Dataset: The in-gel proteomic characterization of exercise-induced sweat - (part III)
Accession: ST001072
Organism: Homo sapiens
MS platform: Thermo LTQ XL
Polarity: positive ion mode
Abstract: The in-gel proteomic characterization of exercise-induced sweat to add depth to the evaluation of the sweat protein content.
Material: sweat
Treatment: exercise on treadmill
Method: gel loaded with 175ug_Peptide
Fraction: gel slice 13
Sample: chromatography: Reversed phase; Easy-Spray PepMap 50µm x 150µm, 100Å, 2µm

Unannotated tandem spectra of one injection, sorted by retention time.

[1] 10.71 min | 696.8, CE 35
dominant (>50%): 560.9
minor (<15%): 538.9 / 581.9 / 582.8 / 599.9 / 602.9 / 677.9 / 678.8 / 679.7

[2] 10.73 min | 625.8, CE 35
dominant (>50%): 510.8 / 606.8 / 607.8
intermediate (15-50%): 488.9 / 511.8 / 530.9 / 531.9 / 625.8
minor (<15%): 360.1 / 429.5 / 489.8 / 523.2 / 529.7 / 553.5 / 554.6 / 583.0 / 589.5 / 608.7

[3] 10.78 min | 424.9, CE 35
dominant (>50%): 159.0
intermediate (15-50%): 406.8
minor (<15%): 311.1 / 329.5 / 330.8 / 380.1 / 393.7 / 405.8 / 407.7

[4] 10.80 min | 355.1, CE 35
dominant (>50%): 267.0
minor (<15%): 285.0 / 337.0 / 339.2

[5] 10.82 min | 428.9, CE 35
dominant (>50%): 159.0
intermediate (15-50%): 294.9 / 316.9 / 342.1 / 343.1 / 412.9
minor (<15%): 316.2 / 318.9 / 334.7 / 336.1 / 336.9 / 340.9 / 359.7 / 360.9 / 411.9 / 413.9

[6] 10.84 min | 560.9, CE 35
dominant (>50%): 424.9 / 447.0 / 542.0 / 543.0
intermediate (15-50%): 159.0 / 423.9 / 463.3 / 466.2 / 467.1 / 519.6 / 543.8
minor (<15%): 455.9 / 456.9 / 484.9 / 496.3 / 517.5 / 528.9 / 560.9

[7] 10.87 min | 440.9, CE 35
dominant (>50%): 158.9 / 421.8
intermediate (15-50%): 422.8
minor (<15%): 304.3 / 305.1 / 325.9 / 326.9 / 347.1 / 395.6 / 398.9 / 399.9 / 405.1 / 423.7 / 441.1

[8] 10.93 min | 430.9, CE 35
dominant (>50%): 158.9
intermediate (15-50%): 295.0 / 317.0 / 342.0 / 343.0 / 412.9
minor (<15%): 321.0 / 334.9 / 336.0 / 336.9 / 341.0 / 358.7 / 359.7 / 360.7 / 411.9 / 413.9 / 430.7

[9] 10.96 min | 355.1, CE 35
dominant (>50%): 267.0
minor (<15%): 284.9 / 336.8 / 339.1

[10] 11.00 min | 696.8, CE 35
dominant (>50%): 561.0
minor (<15%): 560.2 / 582.9 / 600.0 / 602.8 / 678.3 / 679.2

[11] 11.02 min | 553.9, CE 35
dominant (>50%): 535.8
intermediate (15-50%): 159.0 / 438.8 / 439.9 / 458.9 / 460.0 / 464.7 / 535.2 / 536.8 / 553.8
minor (<15%): 377.9 / 417.1 / 417.9 / 493.6 / 507.0 / 509.9 / 512.3 / 545.7

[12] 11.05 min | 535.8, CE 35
dominant (>50%): 421.8
intermediate (15-50%): 439.8
minor (<15%): 399.1 / 441.1 / 516.9 / 517.8 / 519.0 / 520.1 / 521.1

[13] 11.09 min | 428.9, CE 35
dominant (>50%): 158.9
intermediate (15-50%): 295.0 / 316.8 / 337.0 / 341.0 / 342.0 / 343.1 / 412.9
minor (<15%): 334.6 / 359.9 / 360.6 / 390.0 / 411.7 / 414.1

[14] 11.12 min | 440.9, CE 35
dominant (>50%): 158.9
intermediate (15-50%): 422.0 / 422.9
minor (<15%): 304.0 / 305.0 / 325.9 / 326.8 / 344.5 / 347.0 / 354.8 / 367.8 / 396.2 / 399.8 / 421.3 / 423.8 / 440.9

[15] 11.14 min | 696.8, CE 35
dominant (>50%): 560.9
minor (<15%): 582.2 / 582.9 / 602.9 / 677.9 / 679.1

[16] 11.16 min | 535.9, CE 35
dominant (>50%): 421.8
intermediate (15-50%): 421.2 / 439.7
minor (<15%): 398.9 / 440.9 / 442.0 / 461.9 / 490.0 / 491.3 / 508.0 / 517.2 / 518.1 / 519.1 / 520.0 / 520.9 / 535.9

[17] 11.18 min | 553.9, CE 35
dominant (>50%): 440.0 / 534.9 / 535.9
intermediate (15-50%): 159.0 / 438.8 / 517.8
minor (<15%): 351.3 / 398.9 / 410.8 / 418.0 / 458.0 / 463.6 / 465.2 / 490.8 / 508.8 / 516.7 / 536.9 / 553.6

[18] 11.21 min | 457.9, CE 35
dominant (>50%): 158.9 / 439.7
intermediate (15-50%): 343.9 / 363.9 / 440.8
minor (<15%): 282.0 / 321.1 / 322.0 / 342.8 / 361.6 / 362.9 / 384.9 / 411.0 / 412.0 / 413.2 / 438.0 / 444.0 / 457.7

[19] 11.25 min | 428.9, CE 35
dominant (>50%): 158.9
intermediate (15-50%): 294.9 / 317.0 / 341.0 / 342.0 / 343.1 / 412.7
minor (<15%): 316.1 / 334.8 / 335.8 / 337.0 / 359.7 / 387.0 / 401.2 / 413.7

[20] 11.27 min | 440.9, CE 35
dominant (>50%): 158.9
intermediate (15-50%): 347.0 / 421.8 / 422.8 / 423.8
minor (<15%): 304.8 / 326.0 / 326.9 / 343.5 / 395.9 / 397.0 / 399.8 / 404.8 / 439.0 / 441.0

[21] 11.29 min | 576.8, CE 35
dominant (>50%): 463.0 / 558.9
intermediate (15-50%): 439.9 / 441.0 / 462.0 / 482.9 / 558.1 / 559.8
minor (<15%): 281.2 / 310.9 / 355.1 / 459.8 / 461.1 / 463.9 / 479.8 / 531.5 / 532.5 / 567.4

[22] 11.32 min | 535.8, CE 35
dominant (>50%): 422.0
intermediate (15-50%): 421.3 / 439.8
minor (<15%): 398.8 / 439.1 / 441.0 / 441.8 / 489.3 / 516.9 / 517.9 / 519.0 / 520.0 / 536.0

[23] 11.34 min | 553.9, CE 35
dominant (>50%): 535.9
intermediate (15-50%): 159.0 / 438.8 / 439.9 / 459.1 / 534.8 / 536.8
minor (<15%): 416.8 / 417.9 / 420.4 / 459.9 / 466.6 / 476.2 / 490.7 / 506.3 / 516.9 / 518.1 / 554.1

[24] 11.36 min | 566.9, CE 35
dominant (>50%): 430.9
intermediate (15-50%): 452.9 / 548.8
minor (<15%): 451.8 / 473.0 / 548.1 / 549.8 / 567.0

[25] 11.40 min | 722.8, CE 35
dominant (>50%): 609.8 / 610.9 / 706.8
intermediate (15-50%): 587.9 / 589.0 / 630.8 / 680.9 / 706.1 / 707.6
minor (<15%): 431.0 / 538.8 / 619.5 / 627.7 / 629.9 / 647.8 / 648.8 / 678.8 / 700.1

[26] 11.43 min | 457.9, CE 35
dominant (>50%): 159.0 / 439.7
intermediate (15-50%): 343.1 / 344.0 / 361.3 / 440.9 / 457.8
minor (<15%): 321.2 / 322.1 / 362.1 / 363.8 / 381.5 / 383.1 / 410.8 / 412.0 / 413.1 / 414.0 / 437.8

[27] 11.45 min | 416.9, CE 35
dominant (>50%): 328.0 / 329.1 / 399.9
intermediate (15-50%): 302.9 / 327.1 / 399.0
minor (<15%): 280.9 / 301.9 / 321.0 / 321.9 / 322.9 / 341.0 / 344.8 / 370.0 / 370.9 / 373.1 / 398.1 / 417.0

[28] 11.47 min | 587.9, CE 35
dominant (>50%): 570.9
intermediate (15-50%): 452.9 / 474.9 / 494.9 / 570.1
minor (<15%): 452.0 / 466.9 / 473.6 / 493.2 / 494.1 / 503.1 / 511.4 / 525.2 / 542.7 / 544.8 / 548.2 / 571.8 / 588.0

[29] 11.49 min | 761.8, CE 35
dominant (>50%): 625.0 / 625.9 / 647.0 / 647.8 / 742.9 / 743.8
intermediate (15-50%): 488.8 / 717.2 / 744.6 / 762.1
minor (<15%): 315.4 / 479.1 / 532.3 / 665.0 / 667.6 / 671.7 / 721.0 / 725.8

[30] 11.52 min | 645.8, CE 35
dominant (>50%): 508.9 / 509.9 / 531.8 / 561.0 / 626.9 / 627.8
intermediate (15-50%): 530.9 / 551.9 / 601.8 / 628.9
minor (<15%): 354.1 / 549.3 / 551.0 / 600.6 / 606.7 / 609.7 / 610.6 / 646.0

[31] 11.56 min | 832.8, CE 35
dominant (>50%): 696.7
minor (<15%): 424.7 / 430.8 / 561.0 / 696.1 / 717.8 / 718.8 / 738.8 / 813.4 / 814.9

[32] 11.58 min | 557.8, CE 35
dominant (>50%): 421.7 / 538.9 / 539.8
intermediate (15-50%): 439.9 / 443.1 / 444.0 / 540.8
minor (<15%): 400.0 / 420.8 / 458.2 / 461.6 / 463.0 / 464.0 / 493.5 / 512.9 / 515.9 / 522.2 / 528.5

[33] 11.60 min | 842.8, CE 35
dominant (>50%): 560.9 / 706.9 / 728.0
intermediate (15-50%): 705.7 / 728.9 / 823.5 / 824.6
minor (<15%): 561.6 / 707.8 / 746.9 / 748.7 / 757.1 / 766.8 / 795.7 / 800.5 / 810.1 / 821.8 / 825.6

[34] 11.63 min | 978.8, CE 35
dominant (>50%): 560.9 / 842.8
intermediate (15-50%): 696.6 / 841.8 / 864.1
minor (<15%): 425.0 / 576.3 / 694.0 / 697.3 / 756.9 / 780.5 / 808.3 / 846.1 / 860.9 / 864.8 / 960.7 / 961.7

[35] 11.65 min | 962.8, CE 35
dominant (>50%): 826.8
minor (<15%): 691.0 / 848.6 / 868.7 / 944.5

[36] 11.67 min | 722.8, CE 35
dominant (>50%): 588.9 / 609.8 / 610.9 / 706.9
intermediate (15-50%): 430.9 / 587.7 / 630.9 / 706.0 / 707.8
minor (<15%): 537.0 / 550.4 / 606.7 / 612.0 / 628.8 / 630.1 / 640.1 / 663.0 / 680.8

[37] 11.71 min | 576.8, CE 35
dominant (>50%): 482.9 / 558.9
intermediate (15-50%): 440.0 / 441.0 / 461.9 / 463.0 / 557.7 / 559.9
minor (<15%): 281.1 / 311.1 / 355.1 / 420.0 / 479.7 / 481.9 / 500.6 / 541.2 / 550.1 / 576.8

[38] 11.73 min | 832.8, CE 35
dominant (>50%): 696.9
intermediate (15-50%): 561.0 / 696.3 / 718.7
minor (<15%): 425.0 / 431.0 / 717.7 / 738.1 / 738.8 / 813.7 / 814.7

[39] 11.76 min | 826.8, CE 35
dominant (>50%): 690.9
intermediate (15-50%): 732.8
minor (<15%): 544.8 / 560.8 / 689.6 / 707.7 / 708.5 / 709.9 / 711.9 / 712.9 / 732.0 / 762.7 / 790.8 / 807.9 / 808.9

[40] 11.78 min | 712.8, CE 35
dominant (>50%): 577.0
intermediate (15-50%): 576.3 / 598.9 / 694.9
minor (<15%): 431.0 / 581.1 / 597.7 / 616.4 / 617.9 / 618.8 / 624.2 / 649.9 / 665.7 / 676.5 / 683.5 / 694.1 / 695.8 / 712.7

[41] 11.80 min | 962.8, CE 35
dominant (>50%): 826.9
minor (<15%): 560.9 / 690.9 / 826.2 / 847.6 / 848.7 / 868.3 / 944.7

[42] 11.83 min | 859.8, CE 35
dominant (>50%): 744.9 / 745.7
intermediate (15-50%): 576.7 / 723.1 / 840.5 / 841.3 / 842.0
minor (<15%): 578.8 / 722.0 / 723.8 / 744.1 / 764.3 / 765.0 / 765.7 / 774.7 / 807.7 / 813.9 / 842.8

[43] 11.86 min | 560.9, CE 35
dominant (>50%): 425.0 / 466.8 / 542.3 / 543.0
intermediate (15-50%): 159.0 / 423.8 / 446.8 / 465.7 / 541.3 / 560.8
minor (<15%): 237.0 / 442.0 / 445.9 / 493.1 / 514.5 / 519.9 / 524.9 / 544.1

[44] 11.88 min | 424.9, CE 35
dominant (>50%): 159.0
intermediate (15-50%): 406.9
minor (<15%): 310.9 / 330.4 / 331.0 / 381.1 / 405.9 / 424.9

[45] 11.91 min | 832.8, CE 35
dominant (>50%): 696.7
minor (<15%): 424.9 / 431.0 / 560.9 / 718.3 / 718.9 / 738.1 / 738.9 / 814.1 / 814.8

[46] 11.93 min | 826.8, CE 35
dominant (>50%): 690.9
intermediate (15-50%): 689.8 / 732.7
minor (<15%): 544.8 / 560.9 / 707.8 / 708.7 / 711.3 / 712.2 / 713.0 / 730.3 / 731.0 / 780.6 / 791.0 / 807.7 / 808.7

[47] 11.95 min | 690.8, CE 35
dominant (>50%): 596.9
intermediate (15-50%): 554.9 / 576.8 / 672.9
minor (<15%): 503.1 / 553.9 / 571.4 / 572.3 / 575.8 / 594.6 / 596.0 / 599.0 / 606.0 / 614.0 / 614.8 / 644.6 / 672.2 / 690.9

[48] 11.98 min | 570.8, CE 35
dominant (>50%): 437.0 / 458.9 / 554.9
intermediate (15-50%): 436.0 / 457.8 / 478.8 / 554.3
minor (<15%): 307.1 / 476.8 / 496.8 / 509.8 / 526.9 / 529.0 / 536.8 / 547.9 / 552.4 / 553.0 / 556.0

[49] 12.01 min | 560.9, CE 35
dominant (>50%): 425.0 / 467.0 / 542.1 / 542.9
intermediate (15-50%): 159.0 / 424.4 / 445.8 / 447.0
minor (<15%): 355.8 / 423.3 / 464.9 / 476.6 / 497.9 / 500.2 / 524.1 / 541.0 / 543.7 / 560.5

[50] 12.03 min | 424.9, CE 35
dominant (>50%): 158.9
intermediate (15-50%): 330.9 / 406.9
minor (<15%): 311.0 / 381.0 / 404.8 / 406.0 / 424.8

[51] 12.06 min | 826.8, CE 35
dominant (>50%): 690.8
minor (<15%): 544.9 / 560.9 / 689.9 / 707.3 / 708.0 / 711.9 / 712.8 / 732.3 / 732.9 / 763.6 / 790.7 / 807.8 / 808.7

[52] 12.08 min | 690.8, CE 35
dominant (>50%): 596.9
intermediate (15-50%): 554.9 / 576.9 / 671.8 / 673.0
minor (<15%): 553.8 / 571.9 / 572.8 / 576.0 / 593.3 / 594.3 / 614.3 / 615.0 / 644.7 / 654.7 / 658.6 / 670.9 / 690.9

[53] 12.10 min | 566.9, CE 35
dominant (>50%): 431.0
intermediate (15-50%): 473.0 / 548.9
minor (<15%): 430.4 / 452.1 / 452.9 / 490.8 / 529.0 / 530.6 / 548.3 / 549.7 / 566.9

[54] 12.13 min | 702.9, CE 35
dominant (>50%): 566.9 / 588.8 / 608.8 / 684.9
intermediate (15-50%): 294.9 / 430.9 / 566.3 / 684.2
minor (<15%): 570.8 / 606.8 / 608.0 / 609.9 / 626.9 / 656.7 / 658.8 / 667.0 / 682.8 / 702.9

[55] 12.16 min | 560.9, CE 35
dominant (>50%): 425.0 / 466.9 / 542.8
intermediate (15-50%): 159.0 / 424.3 / 446.5 / 541.8
minor (<15%): 394.2 / 447.1 / 465.9 / 483.5 / 484.2 / 484.8 / 497.8 / 525.1 / 541.0 / 543.9 / 560.8

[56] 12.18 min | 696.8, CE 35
dominant (>50%): 560.8
minor (<15%): 582.8 / 602.9 / 678.8

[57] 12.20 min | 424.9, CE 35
dominant (>50%): 159.0
intermediate (15-50%): 406.8
minor (<15%): 288.7 / 311.0 / 330.9 / 405.8

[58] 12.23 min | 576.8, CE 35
dominant (>50%): 463.0 / 482.9 / 558.0 / 558.9
intermediate (15-50%): 440.3 / 441.1 / 462.1 / 480.8 / 482.0 / 559.9
minor (<15%): 354.9 / 479.8 / 513.9 / 529.9 / 530.9 / 532.9 / 551.8 / 576.9

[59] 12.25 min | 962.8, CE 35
dominant (>50%): 826.9
intermediate (15-50%): 826.3
minor (<15%): 560.8 / 691.0 / 848.6 / 868.7 / 944.6

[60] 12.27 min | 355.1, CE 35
dominant (>50%): 267.0
minor (<15%): 284.9 / 336.8 / 339.1

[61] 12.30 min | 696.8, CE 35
dominant (>50%): 560.8
minor (<15%): 583.0 / 602.8 / 678.8

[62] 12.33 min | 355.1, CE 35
dominant (>50%): 267.0
minor (<15%): 284.9 / 336.7 / 339.1

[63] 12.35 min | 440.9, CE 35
dominant (>50%): 159.0 / 421.8 / 422.8
intermediate (15-50%): 347.1
minor (<15%): 303.8 / 304.9 / 325.9 / 326.9 / 346.2 / 354.8 / 364.9 / 365.5 / 380.2 / 397.1 / 404.1 / 420.2 / 423.8 / 440.8

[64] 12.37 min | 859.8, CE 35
dominant (>50%): 722.8 / 723.8 / 744.8 / 745.7 / 841.8
intermediate (15-50%): 764.7 / 765.8 / 840.9 / 842.8
minor (<15%): 430.9 / 576.8 / 586.9 / 631.7 / 763.1 / 774.1 / 823.1 / 840.1 / 859.7

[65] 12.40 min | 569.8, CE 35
dominant (>50%): 455.0 / 550.8 / 551.8
intermediate (15-50%): 433.0 / 434.0 / 455.9 / 472.8 / 475.0 / 569.8
minor (<15%): 438.0 / 454.3 / 473.9 / 475.9 / 484.9 / 488.2 / 532.9 / 552.9 / 567.9

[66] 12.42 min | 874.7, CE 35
dominant (>50%): 738.7 / 856.7
intermediate (15-50%): 737.9 / 759.7 / 760.8 / 779.7 / 780.6 / 855.6 / 874.7
minor (<15%): 544.9 / 561.0 / 602.4 / 737.0 / 777.7 / 778.6 / 797.8 / 798.7 / 838.9

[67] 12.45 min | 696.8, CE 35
dominant (>50%): 560.9
minor (<15%): 582.8 / 602.7 / 678.7

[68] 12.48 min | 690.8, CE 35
dominant (>50%): 596.9
intermediate (15-50%): 554.9 / 672.8
minor (<15%): 553.9 / 572.0 / 575.0 / 576.0 / 576.9 / 596.3 / 613.5 / 614.4 / 615.2 / 632.4 / 645.0 / 654.6 / 658.9 / 671.8 / 673.8

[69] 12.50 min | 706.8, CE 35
dominant (>50%): 572.9 / 594.9 / 614.3 / 615.0 / 690.7
intermediate (15-50%): 437.0 / 572.0 / 593.3 / 594.0 / 612.8 / 632.1 / 632.8 / 672.8 / 690.0
minor (<15%): 555.2 / 576.8 / 651.0 / 691.5

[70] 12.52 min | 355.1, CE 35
dominant (>50%): 267.0
minor (<15%): 284.9 / 336.8 / 339.2

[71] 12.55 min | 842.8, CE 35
dominant (>50%): 561.0 / 705.7 / 706.8 / 728.8 / 824.8
intermediate (15-50%): 727.7 / 748.8 / 823.8
minor (<15%): 569.9 / 576.9 / 654.9 / 745.4 / 746.8 / 747.9 / 778.8 / 788.9 / 796.8 / 842.9

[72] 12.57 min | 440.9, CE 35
dominant (>50%): 159.0 / 421.9 / 422.8
intermediate (15-50%): 346.9 / 420.9
minor (<15%): 304.0 / 304.8 / 325.8 / 327.3 / 346.0 / 355.1 / 363.4 / 395.4 / 396.6 / 398.8 / 411.5 / 423.8 / 440.8

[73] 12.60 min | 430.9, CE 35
dominant (>50%): 158.9
intermediate (15-50%): 294.9 / 336.9
minor (<15%): 316.8 / 341.1 / 342.1 / 343.0 / 412.2 / 412.9 / 431.0

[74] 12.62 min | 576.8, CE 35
dominant (>50%): 482.9 / 558.9
intermediate (15-50%): 440.9 / 462.0 / 462.8 / 481.8 / 558.3 / 576.5
minor (<15%): 355.2 / 439.9 / 460.9 / 480.7 / 491.6 / 500.9 / 532.9 / 540.3 / 541.1 / 559.9
